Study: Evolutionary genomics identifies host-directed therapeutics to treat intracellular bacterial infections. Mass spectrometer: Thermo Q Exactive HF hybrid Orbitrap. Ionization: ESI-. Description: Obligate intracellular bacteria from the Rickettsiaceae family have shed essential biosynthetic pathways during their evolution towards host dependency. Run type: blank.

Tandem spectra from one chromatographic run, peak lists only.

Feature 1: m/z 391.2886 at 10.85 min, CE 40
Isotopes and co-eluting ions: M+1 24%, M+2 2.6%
| m/z | rel. int. |
|---|---|
| 59.0126 | 100 |

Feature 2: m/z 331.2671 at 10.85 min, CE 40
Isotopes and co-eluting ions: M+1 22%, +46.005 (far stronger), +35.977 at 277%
| m/z | rel. int. |
|---|---|
| 54.9169 | 7 |
| 295.2480 | 10 |
| 301.7972 | 45 |
| 313.2577 | 20 |
| 331.2676 | 100 |

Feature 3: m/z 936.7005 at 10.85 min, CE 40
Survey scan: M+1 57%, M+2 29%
| m/z | rel. int. |
|---|---|
| 83.8930 | 99 |
| 141.5520 | 85 |
| 330.7720 | 100 |
| 368.8726 | 90 |

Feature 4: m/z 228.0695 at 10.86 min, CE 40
| m/z | rel. int. |
|---|---|
| 92.0494 | 28 |
| 93.0334 | 10 |
| 141.0004 | 50 |
| 156.0114 | 99 |
| 194.0583 | 10 |
| 228.0694 | 100 |

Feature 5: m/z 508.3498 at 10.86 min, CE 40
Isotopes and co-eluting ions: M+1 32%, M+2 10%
| m/z | rel. int. |
|---|---|
| 61.9871 | 100 |
| 120.9320 | 16 |
| 301.8049 | 36 |
| 307.1008 | 16 |

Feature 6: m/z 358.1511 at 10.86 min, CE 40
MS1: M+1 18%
| m/z | rel. int. |
|---|---|
| 52.0610 | 16 |
| 59.0125 | 100 |
| 128.9293 | 22 |
| 184.0420 | 61 |
| 283.0909 | 18 |
| 301.7947 | 67 |

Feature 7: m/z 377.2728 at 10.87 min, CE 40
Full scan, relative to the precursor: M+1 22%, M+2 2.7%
| m/z | rel. int. |
|---|---|
| 53.7757 | 76 |
| 57.1564 | 93 |
| 57.3022 | 98 |
| 67.7783 | 87 |
| 76.6691 | 100 |
| 122.2728 | 99 |

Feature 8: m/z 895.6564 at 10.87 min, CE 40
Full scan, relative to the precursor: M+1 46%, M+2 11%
| m/z | rel. int. |
|---|---|
| 84.9140 | 61 |
| 96.0327 | 65 |
| 284.6921 | 55 |
| 292.0576 | 71 |
| 301.7929 | 100 |
| 886.7377 | 68 |

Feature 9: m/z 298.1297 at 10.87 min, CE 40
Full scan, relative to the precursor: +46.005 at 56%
| m/z | rel. int. |
|---|---|
| 60.9739 | 41 |
| 166.0320 | 21 |
| 184.0152 | 15 |
| 184.0423 | 100 |
| 204.0879 | 10 |

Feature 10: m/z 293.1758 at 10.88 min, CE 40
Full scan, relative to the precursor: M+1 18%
| m/z | rel. int. |
|---|---|
| 53.0023 | 5 |
| 65.0047 | 4 |
| 96.9589 | 32 |
| 136.0886 | 20 |
| 177.0919 | 6 |
| 192.1151 | 16 |
| 193.1585 | 37 |
| 205.1223 | 7 |
| 220.1459 | 53 |
| 221.1541 | 100 |
| 236.1047 | 70 |
| 249.1862 | 13 |
| 274.8786 | 6 |
| 293.1767 | 59 |

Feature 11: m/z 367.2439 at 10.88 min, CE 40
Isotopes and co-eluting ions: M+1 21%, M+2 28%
| m/z | rel. int. |
|---|---|
| 179.8758 | 76 |
| 273.0116 | 81 |
| 301.7761 | 100 |
| 301.8112 | 98 |

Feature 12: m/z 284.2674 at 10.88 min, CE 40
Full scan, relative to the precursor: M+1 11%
| m/z | rel. int. |
|---|---|
| 61.9873 | 5 |
| 81.9096 | 5 |
| 114.9258 | 5 |
| 125.8882 | 5 |
| 139.8988 | 5 |
| 193.8559 | 5 |
| 254.7295 | 7 |
| 284.2677 | 100 |

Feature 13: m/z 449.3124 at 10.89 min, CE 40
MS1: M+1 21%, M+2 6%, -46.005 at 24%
| m/z | rel. int. |
|---|---|
| 301.7943 | 100 |
| 331.0394 | 53 |
| 341.0681 | 53 |
| 385.8324 | 64 |

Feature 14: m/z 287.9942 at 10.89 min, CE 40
| m/z | rel. int. |
|---|---|
| 59.0125 | 100 |
| 116.9272 | 5 |
| 140.9288 | 6 |
| 158.9387 | 5 |
| 227.9715 | 7 |

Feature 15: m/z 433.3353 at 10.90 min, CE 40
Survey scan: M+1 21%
| m/z | rel. int. |
|---|---|
| 55.2413 | 14 |
| 56.3095 | 14 |
| 59.0126 | 100 |
| 61.9872 | 17 |
| 67.3965 | 15 |
| 73.2089 | 16 |
| 93.2609 | 14 |
| 148.3534 | 17 |
| 301.7853 | 21 |
| 302.4311 | 18 |

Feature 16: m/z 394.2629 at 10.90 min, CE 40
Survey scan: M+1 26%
| m/z | rel. int. |
|---|---|
| 59.0127 | 17 |
| 61.9871 | 100 |
| 184.8244 | 13 |
| 214.2541 | 14 |
| 301.7979 | 25 |
| 367.0117 | 15 |

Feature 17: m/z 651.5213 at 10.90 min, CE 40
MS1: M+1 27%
| m/z | rel. int. |
|---|---|
| 56.5608 | 26 |
| 59.0126 | 100 |
| 107.4481 | 27 |
| 221.0392 | 26 |
| 243.7301 | 26 |
| 280.4257 | 24 |

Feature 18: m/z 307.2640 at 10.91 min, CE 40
| m/z | rel. int. |
|---|---|
| 94.9119 | 12 |
| 186.8435 | 11 |
| 279.0814 | 14 |
| 307.2639 | 100 |

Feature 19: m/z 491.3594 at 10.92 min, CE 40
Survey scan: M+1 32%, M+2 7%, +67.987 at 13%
| m/z | rel. int. |
|---|---|
| 51.4616 | 53 |
| 61.7860 | 52 |
| 177.6393 | 55 |
| 221.4737 | 53 |
| 296.5051 | 61 |
| 301.7920 | 100 |
| 472.5110 | 69 |

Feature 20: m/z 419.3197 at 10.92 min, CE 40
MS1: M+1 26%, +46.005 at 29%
| m/z | rel. int. |
|---|---|
| 59.0127 | 100 |
| 113.0749 | 38 |
| 201.2095 | 36 |
| 301.7927 | 61 |

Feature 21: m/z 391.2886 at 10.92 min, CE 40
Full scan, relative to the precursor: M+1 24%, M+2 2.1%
| m/z | rel. int. |
|---|---|
| 59.0125 | 100 |

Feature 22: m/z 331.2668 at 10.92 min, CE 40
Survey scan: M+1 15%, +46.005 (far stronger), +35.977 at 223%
| m/z | rel. int. |
|---|---|
| 53.9544 | 8 |
| 95.0535 | 9 |
| 158.8726 | 7 |
| 216.7954 | 7 |
| 279.3154 | 8 |
| 290.9113 | 8 |
| 295.2468 | 11 |
| 301.7833 | 10 |
| 301.8172 | 8 |
| 313.2583 | 21 |
| 331.2665 | 100 |

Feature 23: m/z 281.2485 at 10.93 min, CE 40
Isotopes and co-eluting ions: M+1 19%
| m/z | rel. int. |
|---|---|
| 70.3102 | 1 |
| 281.2482 | 100 |

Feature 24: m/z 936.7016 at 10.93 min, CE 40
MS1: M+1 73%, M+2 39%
| m/z | rel. int. |
|---|---|
| 274.1942 | 68 |
| 290.2115 | 71 |
| 301.7945 | 100 |
| 579.1144 | 72 |

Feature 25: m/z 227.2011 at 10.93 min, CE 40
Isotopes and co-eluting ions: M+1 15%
| m/z | rel. int. |
|---|---|
| 57.8149 | 6 |
| 151.9290 | 7 |
| 174.5918 | 8 |
| 185.0445 | 9 |
| 227.2014 | 100 |

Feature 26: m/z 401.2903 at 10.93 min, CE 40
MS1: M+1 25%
| m/z | rel. int. |
|---|---|
| 50.9405 | 60 |
| 60.8334 | 62 |
| 62.0325 | 67 |
| 210.4167 | 68 |
| 301.7776 | 100 |
| 309.5851 | 73 |

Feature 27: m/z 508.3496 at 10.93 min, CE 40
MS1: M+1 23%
| m/z | rel. int. |
|---|---|
| 59.0124 | 28 |
| 61.9870 | 100 |
| 101.0385 | 20 |
| 221.9957 | 21 |
| 301.7831 | 26 |

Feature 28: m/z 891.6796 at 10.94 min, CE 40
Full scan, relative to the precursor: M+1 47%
| m/z | rel. int. |
|---|---|
| 388.2368 | 56 |
| 524.3539 | 62 |
| 612.7721 | 64 |
| 699.5553 | 100 |
| 831.6665 | 89 |

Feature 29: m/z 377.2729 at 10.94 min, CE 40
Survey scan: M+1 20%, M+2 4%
| m/z | rel. int. |
|---|---|
| 76.6154 | 29 |
| 108.5214 | 29 |
| 301.7973 | 100 |

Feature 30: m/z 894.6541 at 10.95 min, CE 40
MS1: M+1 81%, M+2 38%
| m/z | rel. int. |
|---|---|
| 65.9864 | 85 |
| 107.1147 | 72 |
| 166.9160 | 85 |
| 258.3119 | 86 |
| 301.8062 | 100 |
| 348.0106 | 81 |

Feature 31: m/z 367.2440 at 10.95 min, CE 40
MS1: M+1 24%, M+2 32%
| m/z | rel. int. |
|---|---|
| 56.9980 | 40 |
| 87.9110 | 44 |
| 301.7870 | 100 |
| 319.2971 | 42 |

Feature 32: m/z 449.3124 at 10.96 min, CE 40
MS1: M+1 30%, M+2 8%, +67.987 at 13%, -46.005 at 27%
| m/z | rel. int. |
|---|---|
| 111.9401 | 53 |
| 210.1142 | 49 |
| 238.0198 | 50 |
| 244.7698 | 49 |
| 301.7914 | 100 |

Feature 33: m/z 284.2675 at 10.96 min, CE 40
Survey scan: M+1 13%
| m/z | rel. int. |
|---|---|
| 54.2729 | 5 |
| 61.9870 | 5 |
| 65.8595 | 5 |
| 90.4289 | 5 |
| 127.7519 | 5 |
| 146.6537 | 5 |
| 284.2675 | 100 |

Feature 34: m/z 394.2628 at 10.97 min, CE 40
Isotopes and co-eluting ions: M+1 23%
| m/z | rel. int. |
|---|---|
| 59.0127 | 27 |
| 61.9871 | 100 |
| 82.9913 | 11 |
| 117.9379 | 12 |
| 165.1180 | 12 |
| 172.9429 | 16 |
| 216.1689 | 14 |
| 301.7873 | 33 |
| 312.1701 | 14 |
| 387.7083 | 13 |

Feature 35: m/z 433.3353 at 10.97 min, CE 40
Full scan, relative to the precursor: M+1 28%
| m/z | rel. int. |
|---|---|
| 59.0125 | 100 |
| 103.9762 | 12 |
| 301.7883 | 15 |
| 358.3482 | 16 |

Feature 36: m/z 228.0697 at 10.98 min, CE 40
| m/z | rel. int. |
|---|---|
| 57.0332 | 10 |
| 92.0492 | 13 |
| 141.0007 | 23 |
| 156.0110 | 92 |
| 158.9362 | 8 |
| 228.0693 | 100 |

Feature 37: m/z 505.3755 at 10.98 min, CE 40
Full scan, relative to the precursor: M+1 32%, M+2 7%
| m/z | rel. int. |
|---|---|
| 59.0126 | 100 |
| 110.1432 | 4 |
| 177.1876 | 4 |
| 301.7865 | 9 |
| 395.2571 | 4 |
| 445.3515 | 8 |

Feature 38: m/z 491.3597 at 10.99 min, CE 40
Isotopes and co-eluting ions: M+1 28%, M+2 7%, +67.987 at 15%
| m/z | rel. int. |
|---|---|
| 74.0420 | 70 |
| 75.1018 | 83 |
| 133.1478 | 67 |
| 301.7858 | 100 |
| 320.0343 | 72 |
| 372.3554 | 78 |

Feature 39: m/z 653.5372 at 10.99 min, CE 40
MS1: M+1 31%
| m/z | rel. int. |
|---|---|
| 59.0126 | 100 |
| 301.7748 | 29 |
| 301.8071 | 28 |
| 461.4490 | 24 |
| 496.5020 | 24 |
| 559.8812 | 25 |

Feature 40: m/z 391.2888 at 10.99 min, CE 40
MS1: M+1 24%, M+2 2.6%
| m/z | rel. int. |
|---|---|
| 59.0125 | 100 |

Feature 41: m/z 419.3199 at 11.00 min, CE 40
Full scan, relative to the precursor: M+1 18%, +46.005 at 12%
| m/z | rel. int. |
|---|---|
| 50.0904 | 27 |
| 50.3939 | 25 |
| 51.2571 | 31 |
| 53.7130 | 27 |
| 54.2706 | 29 |
| 55.1777 | 31 |
| 57.2337 | 27 |
| 58.5410 | 33 |
| 59.0127 | 100 |
| 63.6622 | 27 |
| 65.1617 | 31 |
| 83.2784 | 25 |
| 91.4942 | 27 |
| 124.8351 | 27 |
| 158.2584 | 29 |
| 230.4745 | 29 |
| 270.3591 | 35 |
| 301.7994 | 48 |

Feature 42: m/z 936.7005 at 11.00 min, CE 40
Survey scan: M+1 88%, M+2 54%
| m/z | rel. int. |
|---|---|
| 154.1893 | 73 |
| 158.0496 | 76 |
| 216.1732 | 76 |
| 301.7701 | 100 |
| 311.8769 | 86 |
| 455.2700 | 91 |
| 542.7362 | 72 |

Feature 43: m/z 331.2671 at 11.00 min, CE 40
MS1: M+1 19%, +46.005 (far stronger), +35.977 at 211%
| m/z | rel. int. |
|---|---|
| 58.0241 | 8 |
| 121.8317 | 9 |
| 130.8243 | 8 |
| 141.8136 | 8 |
| 145.9534 | 9 |
| 180.0476 | 7 |
| 295.2473 | 11 |
| 301.7841 | 13 |
| 313.2586 | 26 |
| 331.2678 | 100 |

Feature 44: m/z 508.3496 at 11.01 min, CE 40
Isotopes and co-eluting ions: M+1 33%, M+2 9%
| m/z | rel. int. |
|---|---|
| 59.0126 | 34 |
| 61.9870 | 100 |
| 91.0356 | 16 |
| 301.8059 | 37 |
| 345.7280 | 18 |
| 421.2270 | 19 |
| 433.7172 | 19 |
| 496.0853 | 19 |

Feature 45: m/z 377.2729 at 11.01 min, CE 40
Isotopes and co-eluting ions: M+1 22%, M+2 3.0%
| m/z | rel. int. |
|---|---|
| 52.0117 | 19 |
| 139.8999 | 17 |
| 168.0331 | 18 |
| 192.2183 | 21 |
| 301.7867 | 100 |

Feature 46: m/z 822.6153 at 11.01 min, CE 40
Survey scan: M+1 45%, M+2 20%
| m/z | rel. int. |
|---|---|
| 58.0048 | 10 |
| 61.9871 | 100 |
| 73.0914 | 8 |
| 108.9759 | 10 |
| 165.2067 | 8 |
| 705.2954 | 10 |

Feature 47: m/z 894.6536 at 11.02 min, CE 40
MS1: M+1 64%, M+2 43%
| m/z | rel. int. |
|---|---|
| 99.9122 | 54 |
| 114.0030 | 51 |
| 173.0667 | 48 |
| 301.7974 | 100 |
| 782.3727 | 57 |

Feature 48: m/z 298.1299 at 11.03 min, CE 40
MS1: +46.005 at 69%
| m/z | rel. int. |
|---|---|
| 60.9740 | 27 |
| 77.9644 | 8 |
| 117.0602 | 7 |
| 166.0321 | 17 |
| 184.0424 | 100 |
| 200.1228 | 8 |

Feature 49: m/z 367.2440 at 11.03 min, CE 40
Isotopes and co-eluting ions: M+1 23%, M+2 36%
| m/z | rel. int. |
|---|---|
| 79.1002 | 46 |
| 185.7769 | 48 |
| 301.7834 | 100 |

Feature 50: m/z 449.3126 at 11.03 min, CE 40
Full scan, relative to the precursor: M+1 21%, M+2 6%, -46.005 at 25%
| m/z | rel. int. |
|---|---|
| 51.0738 | 54 |
| 51.2272 | 59 |
| 58.5490 | 58 |
| 301.8018 | 100 |

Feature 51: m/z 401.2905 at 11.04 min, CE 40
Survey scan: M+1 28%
| m/z | rel. int. |
|---|---|
| 76.7859 | 49 |
| 99.3049 | 57 |
| 212.5812 | 60 |
| 293.5482 | 69 |
| 301.7896 | 100 |
| 334.2747 | 59 |

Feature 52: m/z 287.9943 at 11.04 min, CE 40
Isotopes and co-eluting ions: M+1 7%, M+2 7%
| m/z | rel. int. |
|---|---|
| 52.9211 | 4 |
| 59.0125 | 100 |
| 64.9800 | 4 |
| 72.0648 | 5 |
| 203.9724 | 5 |
| 213.1501 | 5 |

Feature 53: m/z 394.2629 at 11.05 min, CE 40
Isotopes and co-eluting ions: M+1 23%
| m/z | rel. int. |
|---|---|
| 59.0125 | 25 |
| 61.9870 | 100 |
| 184.8745 | 11 |
| 301.7753 | 20 |
| 301.8080 | 17 |
| 312.1721 | 30 |

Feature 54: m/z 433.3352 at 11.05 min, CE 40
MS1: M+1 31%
| m/z | rel. int. |
|---|---|
| 52.1006 | 10 |
| 59.0125 | 100 |
| 94.9533 | 11 |
| 100.6842 | 12 |
| 104.7471 | 11 |
| 131.4606 | 11 |
| 301.7978 | 23 |

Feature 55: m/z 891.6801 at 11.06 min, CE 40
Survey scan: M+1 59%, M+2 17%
| m/z | rel. int. |
|---|---|
| 301.7931 | 84 |
| 459.1588 | 49 |
| 587.8568 | 53 |
| 699.5620 | 94 |
| 741.6027 | 100 |

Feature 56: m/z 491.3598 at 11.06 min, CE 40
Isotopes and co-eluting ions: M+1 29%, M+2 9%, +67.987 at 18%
| m/z | rel. int. |
|---|---|
| 61.9869 | 61 |
| 86.0239 | 52 |
| 132.0962 | 54 |
| 168.9574 | 46 |
| 209.0002 | 50 |
| 301.7985 | 100 |

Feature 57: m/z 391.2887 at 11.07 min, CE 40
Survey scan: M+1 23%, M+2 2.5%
| m/z | rel. int. |
|---|---|
| 59.0125 | 100 |

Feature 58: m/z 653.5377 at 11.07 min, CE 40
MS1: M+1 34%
| m/z | rel. int. |
|---|---|
| 59.0127 | 100 |
| 86.0191 | 24 |
| 86.0253 | 26 |
| 87.9657 | 29 |
| 92.8696 | 24 |
| 274.2671 | 23 |
| 343.2509 | 25 |
| 539.9747 | 25 |

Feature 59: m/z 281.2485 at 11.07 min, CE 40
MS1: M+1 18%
| m/z | rel. int. |
|---|---|
| 131.0230 | 1 |
| 281.2485 | 100 |

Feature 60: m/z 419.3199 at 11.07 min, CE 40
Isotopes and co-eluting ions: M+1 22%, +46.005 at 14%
| m/z | rel. int. |
|---|---|
| 59.0127 | 85 |
| 75.9742 | 22 |
| 260.3114 | 23 |
| 301.7658 | 34 |
| 301.8082 | 100 |
| 331.6599 | 26 |
| 373.9135 | 24 |

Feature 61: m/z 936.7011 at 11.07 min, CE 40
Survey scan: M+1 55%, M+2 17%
| m/z | rel. int. |
|---|---|
| 109.0916 | 52 |
| 127.1435 | 49 |
| 127.9347 | 52 |
| 190.9419 | 50 |
| 237.0677 | 61 |
| 301.7916 | 100 |

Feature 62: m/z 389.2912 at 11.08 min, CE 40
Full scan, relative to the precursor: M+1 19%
| m/z | rel. int. |
|---|---|
| 59.0126 | 100 |
| 111.1493 | 24 |
| 301.7974 | 47 |
| 311.2092 | 32 |

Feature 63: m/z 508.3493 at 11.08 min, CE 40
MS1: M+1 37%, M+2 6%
| m/z | rel. int. |
|---|---|
| 59.0127 | 25 |
| 61.9871 | 100 |
| 208.7644 | 18 |
| 301.7921 | 32 |

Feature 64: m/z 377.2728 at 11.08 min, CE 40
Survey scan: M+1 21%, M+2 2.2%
| m/z | rel. int. |
|---|---|
| 57.2615 | 28 |
| 58.2476 | 23 |
| 69.1419 | 23 |
| 71.8051 | 26 |
| 74.7725 | 25 |
| 91.3480 | 24 |
| 207.9796 | 27 |
| 301.7957 | 100 |
| 356.5389 | 25 |

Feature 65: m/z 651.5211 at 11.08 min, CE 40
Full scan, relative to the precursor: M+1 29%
| m/z | rel. int. |
|---|---|
| 59.0126 | 100 |
| 96.0368 | 35 |
| 227.8981 | 33 |
| 301.8032 | 46 |
| 474.1320 | 31 |
| 570.9177 | 32 |

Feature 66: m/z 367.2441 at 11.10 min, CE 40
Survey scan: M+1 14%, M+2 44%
| m/z | rel. int. |
|---|---|
| 61.0539 | 94 |
| 61.9873 | 95 |
| 62.9667 | 93 |
| 83.9957 | 87 |
| 147.1484 | 100 |
| 165.0359 | 97 |
| 188.8837 | 89 |
| 345.9072 | 97 |

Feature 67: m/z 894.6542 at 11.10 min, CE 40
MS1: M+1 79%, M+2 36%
| m/z | rel. int. |
|---|---|
| 98.0822 | 44 |
| 106.9979 | 40 |
| 226.2084 | 45 |
| 301.7944 | 100 |
| 315.2586 | 44 |

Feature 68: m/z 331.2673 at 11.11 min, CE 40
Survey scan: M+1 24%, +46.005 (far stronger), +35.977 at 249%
| m/z | rel. int. |
|---|---|
| 295.2445 | 23 |
| 301.7952 | 12 |
| 313.2559 | 23 |
| 331.2665 | 100 |

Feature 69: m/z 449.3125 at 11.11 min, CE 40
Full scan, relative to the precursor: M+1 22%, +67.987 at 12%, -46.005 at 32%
| m/z | rel. int. |
|---|---|
| 61.9872 | 73 |
| 71.9693 | 55 |
| 251.9231 | 59 |
| 301.7889 | 100 |

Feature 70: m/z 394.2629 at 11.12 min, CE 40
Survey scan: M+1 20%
| m/z | rel. int. |
|---|---|
| 59.0126 | 19 |
| 61.9871 | 100 |
| 301.7987 | 21 |
| 312.1711 | 34 |

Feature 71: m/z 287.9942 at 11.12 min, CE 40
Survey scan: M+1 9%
| m/z | rel. int. |
|---|---|
| 59.0125 | 100 |
| 61.9870 | 6 |
| 158.9374 | 6 |
| 203.9721 | 7 |
| 227.9718 | 9 |

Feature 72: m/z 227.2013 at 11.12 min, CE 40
| m/z | rel. int. |
|---|---|
| 57.0336 | 8 |
| 83.9788 | 8 |
| 139.8757 | 7 |
| 168.8355 | 8 |
| 185.0455 | 15 |
| 227.2013 | 100 |

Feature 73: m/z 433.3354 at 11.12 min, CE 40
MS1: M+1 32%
| m/z | rel. int. |
|---|---|
| 51.0594 | 9 |
| 59.0125 | 100 |
| 62.1116 | 8 |
| 101.4377 | 9 |
| 104.5588 | 8 |
| 144.1953 | 8 |
| 301.7881 | 20 |

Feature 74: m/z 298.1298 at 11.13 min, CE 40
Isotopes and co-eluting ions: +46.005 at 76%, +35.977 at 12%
| m/z | rel. int. |
|---|---|
| 60.9739 | 37 |
| 164.0164 | 7 |
| 166.0325 | 19 |
| 184.0160 | 10 |
| 184.0424 | 100 |
